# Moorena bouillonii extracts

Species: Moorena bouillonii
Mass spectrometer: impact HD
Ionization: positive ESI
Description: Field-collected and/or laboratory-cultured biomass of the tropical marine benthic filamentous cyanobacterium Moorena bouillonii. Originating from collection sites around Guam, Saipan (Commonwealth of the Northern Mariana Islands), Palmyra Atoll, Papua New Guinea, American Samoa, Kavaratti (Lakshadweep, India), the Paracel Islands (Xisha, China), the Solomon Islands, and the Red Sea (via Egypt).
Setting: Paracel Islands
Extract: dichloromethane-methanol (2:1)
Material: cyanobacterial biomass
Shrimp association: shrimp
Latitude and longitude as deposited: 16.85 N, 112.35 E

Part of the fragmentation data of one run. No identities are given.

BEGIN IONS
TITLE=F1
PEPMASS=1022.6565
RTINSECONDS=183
1022.658 999
END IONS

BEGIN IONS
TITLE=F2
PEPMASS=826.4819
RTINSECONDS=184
826.484 184
571.293 311
444.190 602
384.285 276
383.283 999
359.135 307
256.176 445
213.142 297
156.080 605
128.082 175
END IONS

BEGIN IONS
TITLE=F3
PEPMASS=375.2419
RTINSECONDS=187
375.243 999
371.193 38
304.212 90
123.080 37
106.045 78
105.041 114
END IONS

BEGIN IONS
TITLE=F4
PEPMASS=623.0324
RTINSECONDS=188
623.031 999
558.015 285
540.004 894
477.985 356
475.990 195
455.983 184
415.966 128
413.971 132
393.964 207
331.943 113
END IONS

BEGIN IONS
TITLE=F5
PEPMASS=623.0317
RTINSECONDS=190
623.032 999
558.016 287
540.004 886
477.986 353
475.990 203
455.983 183
415.966 127
413.971 128
393.964 198
331.944 117
END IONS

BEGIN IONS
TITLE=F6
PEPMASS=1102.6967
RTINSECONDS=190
1102.696 999
622.029 19
END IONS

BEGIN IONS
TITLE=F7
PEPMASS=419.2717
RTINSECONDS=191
419.270 999
384.260 34
362.298 29
297.267 33
293.120 30
114.099 139
END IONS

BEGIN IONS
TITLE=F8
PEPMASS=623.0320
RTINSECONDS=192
623.032 999
558.016 292
540.004 889
477.985 347
475.989 187
455.983 174
415.966 126
413.971 125
393.965 200
331.944 106
END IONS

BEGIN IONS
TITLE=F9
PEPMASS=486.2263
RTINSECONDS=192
452.247 251
450.249 328
431.228 85
418.221 87
376.170 204
375.163 999
319.098 714
263.035 285
120.075 92
102.062 382
END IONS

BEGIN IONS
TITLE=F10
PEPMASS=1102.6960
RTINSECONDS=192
1102.698 999
651.384 28
622.029 125
END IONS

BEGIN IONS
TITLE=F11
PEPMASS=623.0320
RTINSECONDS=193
623.032 999
558.015 273
540.004 886
477.985 350
475.990 208
455.983 177
415.966 115
413.971 114
393.964 200
331.944 110
END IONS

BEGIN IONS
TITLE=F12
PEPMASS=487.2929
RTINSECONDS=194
452.245 157
451.251 82
450.250 309
376.167 219
375.163 999
320.102 131
319.100 697
263.032 417
120.075 191
102.062 268
END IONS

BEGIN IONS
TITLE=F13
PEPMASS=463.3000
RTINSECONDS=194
463.385 220
463.299 999
462.284 43
END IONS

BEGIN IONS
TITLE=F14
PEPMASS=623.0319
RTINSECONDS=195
623.031 999
558.015 311
540.004 944
477.985 342
475.989 215
455.983 193
415.966 142
413.970 137
393.964 213
331.944 115
END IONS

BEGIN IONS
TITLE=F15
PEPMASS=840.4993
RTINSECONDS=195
840.495 238
571.293 359
445.193 190
444.190 649
398.302 282
397.299 999
359.135 253
270.192 334
213.142 224
156.079 362
END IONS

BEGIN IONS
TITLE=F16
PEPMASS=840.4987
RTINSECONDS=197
840.498 225
571.293 372
445.194 168
444.190 651
398.303 241
397.299 999
359.134 291
270.193 329
213.142 244
156.079 470
END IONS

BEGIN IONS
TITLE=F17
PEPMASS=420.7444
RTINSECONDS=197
397.299 298
331.137 328
270.193 166
243.151 177
182.042 444
137.108 186
121.038 243
116.044 320
114.100 154
100.083 999
END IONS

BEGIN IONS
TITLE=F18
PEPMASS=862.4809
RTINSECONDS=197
862.479 999
710.330 14
709.349 28
708.343 56
611.287 6
594.280 22
593.277 47
537.249 11
466.172 9
412.153 7
END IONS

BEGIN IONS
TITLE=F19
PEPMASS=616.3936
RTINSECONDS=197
616.393 999
558.013 243
540.004 487
489.291 304
477.987 198
455.983 119
393.965 154
377.208 125
376.203 603
262.127 430
END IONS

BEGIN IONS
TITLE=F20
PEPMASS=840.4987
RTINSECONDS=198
840.498 239
571.294 397
445.193 206
444.190 660
398.302 261
397.299 999
359.134 292
270.193 345
213.142 248
156.079 458
END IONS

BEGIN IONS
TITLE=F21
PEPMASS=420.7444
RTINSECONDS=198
397.298 282
359.133 253
331.137 390
270.193 176
243.154 254
182.043 474
137.109 161
121.038 198
116.043 299
100.083 999
END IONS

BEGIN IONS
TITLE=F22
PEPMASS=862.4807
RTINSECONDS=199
862.481 999
710.343 9
709.343 24
708.342 67
594.280 21
593.277 68
537.249 8
484.186 7
444.189 8
412.158 10
END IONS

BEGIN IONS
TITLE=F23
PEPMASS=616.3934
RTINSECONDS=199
616.392 999
558.017 75
540.005 254
490.291 68
489.290 221
477.986 72
393.966 54
377.204 121
376.202 611
262.128 304
END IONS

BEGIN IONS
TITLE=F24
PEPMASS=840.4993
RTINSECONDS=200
840.498 227
571.294 386
445.193 183
444.190 692
398.303 252
397.299 999
359.134 307
270.193 339
213.142 245
156.079 458
END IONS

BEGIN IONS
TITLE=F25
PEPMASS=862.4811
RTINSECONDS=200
862.480 999
710.343 9
709.345 26
708.341 71
595.284 8
594.281 24
593.276 70
466.172 6
444.190 10
412.163 14
END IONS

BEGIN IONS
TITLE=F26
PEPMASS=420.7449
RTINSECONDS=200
397.299 264
359.133 301
331.138 404
270.193 258
243.155 186
182.043 530
137.108 216
121.038 224
116.044 437
100.083 999
END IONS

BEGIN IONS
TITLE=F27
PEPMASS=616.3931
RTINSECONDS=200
616.392 999
558.013 47
540.005 156
490.292 53
489.290 224
477.987 70
377.205 117
376.202 554
263.129 55
262.127 232
END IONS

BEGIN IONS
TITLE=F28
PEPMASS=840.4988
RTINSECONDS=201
840.499 226
571.294 401
445.194 191
444.190 695
398.302 250
397.299 999
359.134 287
270.193 338
213.142 257
156.079 466
END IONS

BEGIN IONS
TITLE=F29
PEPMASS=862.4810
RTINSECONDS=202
862.481 999
710.343 8
709.344 21
708.343 64
595.279 8
594.280 20
593.277 68
484.191 9
444.189 9
412.158 11
END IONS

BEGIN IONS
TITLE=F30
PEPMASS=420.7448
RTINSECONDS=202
397.298 368
359.133 280
331.138 406
270.193 212
243.155 214
182.044 463
137.108 161
121.038 260
116.044 419
100.083 999
END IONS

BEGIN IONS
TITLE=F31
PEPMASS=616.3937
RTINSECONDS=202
616.393 999
558.015 33
540.001 96
490.293 66
489.291 186
477.986 37
377.206 122
376.202 597
263.132 41
262.127 298
END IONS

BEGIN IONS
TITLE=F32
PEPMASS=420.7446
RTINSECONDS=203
418.302 257
397.299 205
331.138 363
270.192 205
182.043 613
137.107 213
121.039 270
116.044 432
102.062 360
100.083 999
END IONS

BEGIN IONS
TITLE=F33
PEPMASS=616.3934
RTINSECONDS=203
616.393 999
558.016 35
540.004 107
490.293 59
489.290 238
477.987 39
377.206 149
376.202 598
263.132 53
262.127 321
END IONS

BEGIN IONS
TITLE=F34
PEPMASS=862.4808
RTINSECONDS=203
862.480 999
710.347 7
709.345 25
708.342 72
594.283 23
593.277 60
484.186 6
466.170 9
444.193 8
412.160 13
END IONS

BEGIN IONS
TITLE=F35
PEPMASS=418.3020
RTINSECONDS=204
331.139 400
182.043 672
150.068 142
137.108 192
126.995 161
121.038 232
120.076 297
116.043 332
102.062 394
100.083 999
END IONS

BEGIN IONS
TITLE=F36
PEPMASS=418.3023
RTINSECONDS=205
418.304 207
382.324 207
331.137 266
182.044 546
154.045 219
121.038 213
120.076 282
116.044 334
102.062 441
100.083 999
END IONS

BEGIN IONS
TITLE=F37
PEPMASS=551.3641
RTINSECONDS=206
551.366 999
451.310 70
395.246 216
268.138 362
251.128 89
250.126 492
228.142 76
168.079 267
155.044 185
141.029 177
END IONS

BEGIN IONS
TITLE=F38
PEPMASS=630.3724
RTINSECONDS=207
630.374 999
593.119 59
493.249 181
422.112 98
390.181 75
366.144 200
253.054 147
232.117 78
211.134 80
210.132 213
END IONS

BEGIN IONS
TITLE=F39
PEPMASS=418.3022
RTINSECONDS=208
418.302 304
383.324 272
382.323 999
351.293 169
350.295 439
297.267 166
120.075 887
102.062 924
100.083 201
88.045 224
END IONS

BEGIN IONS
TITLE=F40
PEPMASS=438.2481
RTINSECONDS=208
402.271 82
386.257 116
385.261 78
384.258 319
373.244 52
372.239 224
371.246 212
370.243 999
334.264 150
106.057 197
END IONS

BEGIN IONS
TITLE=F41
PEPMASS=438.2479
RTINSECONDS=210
386.258 124
385.262 103
384.259 384
372.240 284
371.245 258
370.242 999
334.265 149
109.073 65
106.057 178
88.045 62
END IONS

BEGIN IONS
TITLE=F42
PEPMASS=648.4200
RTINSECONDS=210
648.419 999
616.393 70
521.319 114
489.286 97
409.233 69
408.229 200
376.201 207
263.129 56
262.126 195
210.131 79
END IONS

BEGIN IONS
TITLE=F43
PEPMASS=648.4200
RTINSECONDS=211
648.419 999
616.392 79
521.319 118
489.290 108
409.232 48
408.231 159
376.201 182
294.156 73
262.128 246
210.130 50
END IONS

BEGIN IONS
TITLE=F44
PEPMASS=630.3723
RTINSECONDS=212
630.372 999
493.248 187
422.105 100
376.167 64
366.142 130
239.038 114
232.114 74
211.134 258
210.131 639
138.102 74
END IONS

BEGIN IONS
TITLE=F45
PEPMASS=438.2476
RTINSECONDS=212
404.269 63
386.249 73
385.259 117
384.258 366
372.239 305
371.246 217
370.242 999
334.261 196
106.057 160
100.083 45
END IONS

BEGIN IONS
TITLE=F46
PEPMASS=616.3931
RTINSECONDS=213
616.393 999
540.005 53
490.294 58
489.291 199
376.202 50
363.189 139
362.186 664
263.131 57
262.128 387
210.131 52
END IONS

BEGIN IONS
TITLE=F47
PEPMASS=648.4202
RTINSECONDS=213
648.419 999
616.394 64
521.316 114
489.290 99
408.230 141
394.212 68
376.202 152
362.186 70
294.157 57
262.127 204
END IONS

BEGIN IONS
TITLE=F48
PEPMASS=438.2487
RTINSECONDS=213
402.272 98
386.256 96
385.260 105
384.256 436
372.240 270
371.246 116
370.243 999
348.279 44
334.268 154
106.058 212
END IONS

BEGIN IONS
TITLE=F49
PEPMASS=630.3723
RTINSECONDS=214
630.375 695
495.266 101
493.248 134
368.160 72
366.144 90
239.040 82
212.134 76
211.136 289
210.131 999
138.104 62
END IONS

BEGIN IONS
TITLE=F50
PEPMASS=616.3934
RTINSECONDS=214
616.393 999
540.002 53
490.294 55
489.290 200
376.203 38
363.189 143
362.186 676
263.130 61
262.128 384
210.131 65
END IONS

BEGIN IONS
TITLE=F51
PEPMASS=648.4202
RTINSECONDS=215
648.420 999
616.395 72
521.317 109
489.290 92
408.229 169
394.211 53
376.203 166
362.187 73
262.127 186
210.131 78
END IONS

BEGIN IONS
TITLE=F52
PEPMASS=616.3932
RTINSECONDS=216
616.393 999
540.005 61
490.293 53
489.290 182
376.202 47
363.189 135
362.186 651
263.131 66
262.127 425
210.131 50
END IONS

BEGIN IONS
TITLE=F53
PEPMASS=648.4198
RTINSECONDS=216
648.420 999
616.391 77
521.319 119
489.290 96
408.228 87
394.215 77
376.203 120
362.183 78
294.154 69
262.127 197
END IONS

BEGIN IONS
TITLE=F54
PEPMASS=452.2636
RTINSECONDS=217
452.262 171
420.221 220
418.223 250
396.259 286
384.247 222
383.246 252
382.243 999
121.075 115
120.075 335
102.062 372
END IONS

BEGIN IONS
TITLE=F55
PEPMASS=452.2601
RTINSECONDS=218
452.263 118
420.224 177
418.222 266
398.258 135
396.260 295
384.245 265
383.248 209
382.243 999
120.076 338
102.062 293
END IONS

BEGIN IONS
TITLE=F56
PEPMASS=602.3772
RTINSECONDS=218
602.376 923
516.298 46
477.284 40
476.277 337
475.276 999
377.203 48
376.201 250
351.177 58
262.128 87
240.144 41
END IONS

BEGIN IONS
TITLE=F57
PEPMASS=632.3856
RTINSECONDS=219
632.389 999
630.378 62
495.259 82
490.284 48
368.159 122
352.169 87
278.120 61
241.053 89
232.113 66
210.131 73
END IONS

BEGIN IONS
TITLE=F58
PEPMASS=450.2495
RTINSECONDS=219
420.220 185
418.221 319
396.261 314
384.240 294
383.245 260
382.243 999
198.041 239
140.083 129
120.075 204
102.063 154
END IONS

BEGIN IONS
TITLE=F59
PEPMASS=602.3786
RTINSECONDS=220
602.375 777
476.278 193
475.275 999
377.197 53
376.206 210
351.181 77
333.093 50
262.126 107
236.109 49
END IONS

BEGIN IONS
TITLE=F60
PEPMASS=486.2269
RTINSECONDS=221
456.196 193
454.199 219
434.233 185
432.238 383
420.220 576
419.225 269
418.222 999
382.243 305
346.264 182
120.075 299
END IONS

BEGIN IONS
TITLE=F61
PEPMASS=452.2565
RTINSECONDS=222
452.261 249
418.222 500
396.259 377
384.252 686
383.246 320
382.244 999
362.295 292
348.281 993
120.076 639
102.062 427
END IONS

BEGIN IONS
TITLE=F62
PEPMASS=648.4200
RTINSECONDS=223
648.420 999
616.395 99
521.317 86
489.291 100
394.213 228
363.189 65
362.185 250
294.155 59
262.128 264
210.131 118
END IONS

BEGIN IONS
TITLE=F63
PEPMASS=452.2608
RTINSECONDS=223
420.234 125
398.275 210
385.261 186
384.259 589
382.244 183
362.298 348
349.284 252
348.281 999
120.075 305
102.062 153
END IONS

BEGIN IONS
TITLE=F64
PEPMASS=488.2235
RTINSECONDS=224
456.198 195
454.199 220
434.234 245
432.238 429
420.218 707
419.223 268
418.222 999
382.243 408
346.264 253
120.075 302
END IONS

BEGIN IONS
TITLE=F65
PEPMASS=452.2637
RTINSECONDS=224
420.237 154
416.284 114
398.275 172
386.257 140
385.264 167
384.259 511
362.297 344
349.284 227
348.281 999
120.076 217
END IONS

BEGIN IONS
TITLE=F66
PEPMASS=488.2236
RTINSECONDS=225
456.196 146
454.200 195
434.237 175
432.236 388
420.220 589
419.226 288
418.221 999
382.244 323
346.265 158
120.076 296
END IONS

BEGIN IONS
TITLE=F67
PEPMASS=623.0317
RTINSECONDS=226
623.032 999
558.016 254
540.004 800
477.985 317
475.991 175
455.983 155
415.967 119
413.970 105
393.964 187
331.943 89
END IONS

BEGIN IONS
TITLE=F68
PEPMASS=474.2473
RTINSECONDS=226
440.267 98
439.273 78
438.269 321
404.299 23
403.295 252
402.291 999
END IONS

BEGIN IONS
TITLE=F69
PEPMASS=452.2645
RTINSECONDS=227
420.236 118
416.286 100
400.273 103
399.278 90
398.275 335
386.257 285
385.262 235
384.259 999
348.281 245
120.075 195
END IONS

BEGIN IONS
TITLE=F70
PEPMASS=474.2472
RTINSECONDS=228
441.269 38
440.267 319
439.273 252
438.269 999
404.297 24
403.294 166
402.291 667
END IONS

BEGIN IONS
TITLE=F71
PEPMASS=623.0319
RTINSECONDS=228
623.031 999
558.015 264
540.004 818
477.985 308
475.990 178
455.982 148
415.966 111
413.971 119
393.963 169
331.944 100
END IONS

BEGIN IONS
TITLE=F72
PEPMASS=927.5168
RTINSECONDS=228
478.243 21
477.248 37
476.244 146
475.251 58
474.247 241
441.270 65
440.267 311
439.273 263
438.269 999
402.292 89
END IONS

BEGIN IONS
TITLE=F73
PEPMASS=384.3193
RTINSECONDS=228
384.322 83
349.284 56
348.280 361
232.153 58
148.999 140
148.052 79
122.070 223
109.073 150
106.046 82
105.041 999
END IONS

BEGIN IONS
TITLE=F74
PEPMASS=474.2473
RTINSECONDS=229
441.270 39
440.267 298
439.273 247
438.269 999
403.294 116
402.291 466
END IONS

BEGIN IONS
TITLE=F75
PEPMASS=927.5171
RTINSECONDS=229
478.243 20
477.248 34
476.245 144
475.251 58
474.247 231
441.271 66
440.267 300
439.273 251
438.269 999
402.291 57
END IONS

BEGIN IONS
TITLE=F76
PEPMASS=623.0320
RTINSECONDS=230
623.032 999
558.014 249
540.004 823
477.985 308
475.989 179
455.983 140
415.967 106
413.971 112
393.964 146
331.944 96
END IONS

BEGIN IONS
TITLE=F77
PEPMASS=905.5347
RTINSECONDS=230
454.262 635
453.268 261
452.264 999
436.250 201
434.253 328
422.234 461
421.240 188
420.237 750
416.286 331
384.259 309
END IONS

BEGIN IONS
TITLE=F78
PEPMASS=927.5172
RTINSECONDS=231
477.248 31
476.245 132
475.250 54
474.247 215
441.270 66
440.267 304
439.273 253
438.270 999
402.291 52
END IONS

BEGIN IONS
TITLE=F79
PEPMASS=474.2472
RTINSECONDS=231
441.270 40
440.267 303
439.272 253
438.269 999
403.294 108
402.291 449
END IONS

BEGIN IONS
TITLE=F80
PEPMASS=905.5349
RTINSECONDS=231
454.262 603
453.268 267
452.264 999
436.251 206
434.254 326
422.235 474
421.241 197
420.237 769
416.287 347
384.259 325
END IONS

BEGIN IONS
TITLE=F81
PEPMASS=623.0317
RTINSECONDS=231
623.032 999
558.015 290
541.007 99
540.004 870
477.985 331
475.989 173
455.982 159
415.966 120
413.971 112
393.963 184
END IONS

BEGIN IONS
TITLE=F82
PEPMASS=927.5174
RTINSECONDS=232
477.248 28
476.245 116
475.251 48
474.247 190
441.271 66
440.268 305
439.273 249
438.270 999
402.292 50
END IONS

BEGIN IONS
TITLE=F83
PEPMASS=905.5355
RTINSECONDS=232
454.262 620
453.268 259
452.265 999
436.252 217
434.253 327
422.234 460
420.237 787
416.287 348
384.259 335
120.075 190
END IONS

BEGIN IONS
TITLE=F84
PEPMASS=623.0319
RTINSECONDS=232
623.032 999
558.015 285
540.004 836
477.986 334
475.990 187
455.983 170
415.967 125
413.970 117
393.963 174
331.944 97
END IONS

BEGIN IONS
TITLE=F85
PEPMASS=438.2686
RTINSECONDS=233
438.268 999
436.253 148
403.294 188
402.290 594
401.277 244
400.273 681
399.280 431
398.276 566
363.303 66
362.299 112
END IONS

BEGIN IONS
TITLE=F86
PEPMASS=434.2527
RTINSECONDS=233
434.253 119
402.292 68
401.273 27
400.273 295
399.278 208
398.275 999
363.300 29
362.296 112
312.286 113
311.283 57
END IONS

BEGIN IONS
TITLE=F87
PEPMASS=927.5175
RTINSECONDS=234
477.248 29
476.244 128
475.251 52
474.247 209
441.270 66
440.268 304
439.273 254
438.270 999
402.292 41
END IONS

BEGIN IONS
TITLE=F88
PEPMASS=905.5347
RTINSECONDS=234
454.262 624
453.268 249
452.265 999
436.251 191
434.253 315
422.235 455
421.241 197
420.237 757
416.287 354
384.259 307
END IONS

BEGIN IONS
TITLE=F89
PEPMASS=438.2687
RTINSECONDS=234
438.269 999
436.253 211
435.257 58
403.294 211
402.291 789
401.276 140
400.273 888
399.278 444
398.276 633
362.298 183
END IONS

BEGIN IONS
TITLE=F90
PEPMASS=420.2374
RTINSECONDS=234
420.237 89
387.260 42
386.256 299
385.263 232
384.259 999
349.283 24
348.281 98
END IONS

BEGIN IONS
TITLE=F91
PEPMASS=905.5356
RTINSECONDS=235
454.262 607
453.267 253
452.264 999
436.250 213
434.254 314
422.235 470
420.237 793
416.287 376
384.259 344
120.075 221
END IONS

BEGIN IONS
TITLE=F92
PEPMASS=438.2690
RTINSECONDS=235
438.268 999
436.251 253
403.296 225
402.290 789
401.276 231
400.274 929
399.279 524
398.275 501
362.296 151
100.083 64
END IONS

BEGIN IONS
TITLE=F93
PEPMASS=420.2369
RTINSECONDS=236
420.238 70
387.260 54
386.256 319
385.262 271
384.259 999
349.283 35
348.281 136
END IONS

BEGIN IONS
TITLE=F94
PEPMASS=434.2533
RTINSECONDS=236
434.252 168
402.292 99
401.278 44
400.274 237
399.278 260
398.276 999
362.297 140
313.287 59
312.286 226
311.284 147
END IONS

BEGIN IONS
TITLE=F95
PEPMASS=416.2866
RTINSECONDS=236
416.283 38
398.275 114
386.259 111
385.261 115
384.258 999
348.278 131
306.232 40
120.076 101
102.063 37
88.044 35
END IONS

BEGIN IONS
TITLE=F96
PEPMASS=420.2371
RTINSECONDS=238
420.236 68
417.237 47
386.258 483
385.263 223
384.318 47
384.260 999
348.277 108
114.101 227
105.041 157
81.038 44
END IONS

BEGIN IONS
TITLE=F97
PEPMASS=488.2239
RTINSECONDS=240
456.196 151
454.199 177
434.235 201
432.238 354
421.222 147
420.219 619
419.224 261
418.221 999
382.243 331
120.075 313
END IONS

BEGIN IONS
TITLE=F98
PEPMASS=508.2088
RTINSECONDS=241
475.231 36
474.229 244
473.234 96
472.231 428
439.255 44
438.251 271
437.257 233
436.253 999
400.276 55
256.250 23
END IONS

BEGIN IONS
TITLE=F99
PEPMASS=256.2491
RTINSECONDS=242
256.249 999
200.183 10
172.149 12
158.131 17
144.114 16
130.098 19
116.080 31
102.062 99
88.045 107
74.027 17
END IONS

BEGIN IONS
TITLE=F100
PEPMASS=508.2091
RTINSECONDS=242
475.233 37
474.229 226
473.234 107
472.231 418
439.254 40
438.251 258
437.257 239
436.253 999
400.275 47
256.249 22
END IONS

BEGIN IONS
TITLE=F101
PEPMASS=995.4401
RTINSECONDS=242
512.205 68
510.206 264
509.211 83
508.209 323
476.228 76
475.232 130
474.229 580
473.235 229
472.232 999
436.254 236
END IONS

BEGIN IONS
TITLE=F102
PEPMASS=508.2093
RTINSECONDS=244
475.232 33
474.228 222
473.234 87
472.231 403
439.255 39
438.251 274
437.257 229
436.253 999
400.275 48
END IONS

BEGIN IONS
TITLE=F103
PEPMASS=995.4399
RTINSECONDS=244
512.205 68
510.206 205
508.209 252
476.229 74
475.232 126
474.229 562
473.235 261
472.231 999
438.251 74
436.253 230
END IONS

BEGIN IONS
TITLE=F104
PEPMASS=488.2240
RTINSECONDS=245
456.197 130
454.199 144
434.235 199
432.237 322
421.222 146
420.219 620
419.224 250
418.221 999
382.244 396
120.075 325
END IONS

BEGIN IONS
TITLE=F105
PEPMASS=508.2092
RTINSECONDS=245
475.232 30
474.229 242
473.235 105
472.231 389
439.254 40
438.251 240
437.257 219
436.254 999
400.274 50
END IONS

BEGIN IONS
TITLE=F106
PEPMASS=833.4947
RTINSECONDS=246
472.232 150
243.144 309
225.132 242
207.120 157
175.075 311
143.046 999
137.108 142
115.048 286
111.016 388
99.015 215
END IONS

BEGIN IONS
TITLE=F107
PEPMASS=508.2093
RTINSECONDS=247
475.231 36
474.228 235
473.235 92
472.230 395
439.254 32
438.251 268
437.257 231
436.253 999
400.275 54
END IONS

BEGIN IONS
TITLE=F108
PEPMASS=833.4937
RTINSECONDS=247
243.143 348
225.132 235
207.121 151
175.076 285
144.049 102
143.046 999
137.108 125
115.048 271
111.016 406
99.015 154
END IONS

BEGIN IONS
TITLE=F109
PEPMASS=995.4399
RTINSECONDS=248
510.206 232
509.212 71
508.209 276
476.226 79
475.233 119
474.229 563
473.235 217
472.232 999
438.254 72
436.254 228
END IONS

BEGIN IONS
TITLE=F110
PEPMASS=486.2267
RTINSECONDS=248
456.197 133
434.235 196
432.238 333
421.221 118
420.219 586
419.225 249
418.221 999
396.259 133
382.244 447
120.075 332
END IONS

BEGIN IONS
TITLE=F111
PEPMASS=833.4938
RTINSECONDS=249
243.143 294
225.132 229
207.120 147
175.075 270
144.050 87
143.046 999
137.108 100
115.048 245
111.016 375
99.015 181
END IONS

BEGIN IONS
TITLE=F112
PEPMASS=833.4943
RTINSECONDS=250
243.143 283
225.132 231
207.119 138
175.075 248
143.046 999
137.107 110
115.048 241
111.016 376
99.015 164
85.033 80
END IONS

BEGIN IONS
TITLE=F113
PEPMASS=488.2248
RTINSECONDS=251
456.195 339
434.237 250
432.240 284
421.223 179
420.219 771
419.227 248
418.221 999
383.249 183
382.244 597
120.076 494
END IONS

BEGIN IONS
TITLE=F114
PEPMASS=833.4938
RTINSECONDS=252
485.307 80
243.144 302
225.132 226
207.120 159
175.075 269
143.046 999
137.107 117
115.048 257
111.016 379
99.015 208
END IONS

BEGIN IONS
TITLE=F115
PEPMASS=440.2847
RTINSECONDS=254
440.284 102
406.314 38
405.311 220
404.307 999
402.292 28
END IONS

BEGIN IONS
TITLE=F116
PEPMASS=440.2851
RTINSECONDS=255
440.284 957
406.314 36
405.310 290
404.306 999
END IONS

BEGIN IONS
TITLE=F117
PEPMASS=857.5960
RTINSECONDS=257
443.286 62
442.283 292
441.288 252
440.285 999
405.310 50
404.307 217
END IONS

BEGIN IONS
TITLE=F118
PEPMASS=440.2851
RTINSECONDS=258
440.284 843
406.312 32
405.310 259
404.306 999
END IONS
